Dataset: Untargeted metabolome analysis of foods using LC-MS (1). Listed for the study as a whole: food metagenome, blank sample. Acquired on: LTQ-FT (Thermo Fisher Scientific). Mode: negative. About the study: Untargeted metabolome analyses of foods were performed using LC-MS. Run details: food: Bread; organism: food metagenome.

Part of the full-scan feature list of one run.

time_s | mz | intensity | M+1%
615 | 1315.406 | 1.1e4 | 125
615 | 1234.381 | 9.7e3 | 141
618 | 1408.447 | 4.5e4 | 133
618 | 1304.421 | 4.1e4 | 112
618 | 1350.429 | 2.5e4 | 126
618 | 1385.449 | 2.5e4 | 114
618 | 1431.452 | 2.2e4 | 103
618 | 1466.472 | 1.6e4 | 109
618 | 1257.386 | 1.4e4 | 175
618 | 1153.355 | 1.1e4 | 61
618 | 1396.934 | 1.1e4 | -
618 | 1397.433 | 7.4e3 | -
621 | 1061.343 | 3.9e4 | 75
621 | 1142.369 | 3.8e4 | 100
621 | 1223.396 | 2.8e4 | 111
621 | 980.316 | 2.8e4 | 75
621 | 1107.347 | 2.6e4 | 76
621 | 1269.402 | 2.2e4 | 92
621 | 1442.437 | 1.3e4 | 147
621 | 1419.435 | 1.0e4 | 144
621 | 386.130 | 7.6e3 | -
624 | 1188.374 | 3.6e4 | 74
624 | 1199.364 | 3.3e4 | 92
624 | 1361.418 | 2.7e4 | 83
624 | 1095.333 | 1.9e4 | 126
624 | 690.592 | 1.6e4 | -
624 | 613.861 | 1.6e4 | -
624 | 1395.910 | 1.3e4 | -
624 | 1338.414 | 1.2e4 | 145
624 | 1303.393 | 1.2e4 | -
624 | 1372.902 | 6.5e3 | -
627 | 1280.391 | 3.7e4 | 100
627 | 566.903 | 2.4e4 | -
627 | 1233.359 | 2.3e4 | 152
627 | 1186.327 | 2.1e4 | 82
627 | 1176.363 | 1.7e4 | 108
627 | 1014.307 | 1.6e4 | -
627 | 1187.326 | 1.6e4 | -
627 | 1314.384 | 1.5e4 | 131
627 | 1348.378 | 1.4e4 | -
627 | 1291.383 | 1.3e4 | 116
627 | 1222.370 | 1.1e4 | 118
627 | 1141.341 | 1.1e4 | 77
627 | 1014.810 | 9.9e3 | -
627 | 1290.859 | 9.1e3 | -
627 | 1337.894 | 7.1e3 | -
629 | 1118.339 | 3.3e4 | 82
629 | 634.890 | 2.5e4 | -
629 | 702.877 | 2.4e4 | -
629 | 1267.353 | 2.3e4 | 77
629 | 770.864 | 1.9e4 | -
629 | 621.010 | 1.6e4 | -
629 | 1175.338 | 1.2e4 | -
629 | 1153.337 | 1.2e4 | -
629 | 1335.840 | 1.2e4 | -
629 | 1129.328 | 1.0e4 | 96
629 | 1072.329 | 8.5e3 | 125
631 | 1037.312 | 3.5e4 | 95
631 | 824.972 | 2.0e4 | -
631 | 1335.341 | 1.9e4 | 34
631 | 756.985 | 1.9e4 | -
631 | 1220.320 | 1.8e4 | 108
631 | 688.997 | 1.6e4 | -
631 | 838.852 | 1.4e4 | -
631 | 646.856 | 1.2e4 | -
631 | 1301.347 | 1.1e4 | -
631 | 578.869 | 1.1e4 | -
631 | 1322.804 | 1.1e4 | 148
631 | 742.968 | 1.0e4 | -
631 | 606.994 | 9.1e3 | -
631 | 1324.850 | 9.0e3 | -
631 | 1048.301 | 8.8e3 | 100
631 | 1301.850 | 6.9e3 | -
632 | 690.548 | 3.7e4 | -
632 | 613.822 | 3.6e4 | -
632 | 1026.320 | 2.5e4 | 86
632 | 1071.307 | 2.0e4 | 90
632 | 1152.332 | 1.9e4 | 96
632 | 892.960 | 1.6e4 | -
632 | 714.843 | 1.5e4 | -
632 | 1139.294 | 1.4e4 | 87
632 | 1060.315 | 1.3e4 | 113
632 | 960.948 | 1.3e4 | -
632 | 810.956 | 1.2e4 | -
632 | 1108.350 | 1.2e4 | -
632 | 1028.936 | 1.1e4 | -
632 | 674.981 | 9.6e3 | -
632 | 1163.827 | 9.2e3 | -
632 | 991.304 | 8.7e3 | -
632 | 1108.852 | 7.7e3 | -
632 | 1025.799 | 6.9e3 | -
634 | 768.898 | 2.0e4 | -
634 | 564.936 | 1.4e4 | -
634 | 1254.315 | 1.3e4 | 83
634 | 836.886 | 1.2e4 | -
634 | 1162.799 | 1.2e4 | -
634 | 850.819 | 1.1e4 | -
634 | 1015.311 | 1.0e4 | -
634 | 1256.865 | 9.8e3 | -
634 | 904.873 | 9.6e3 | -
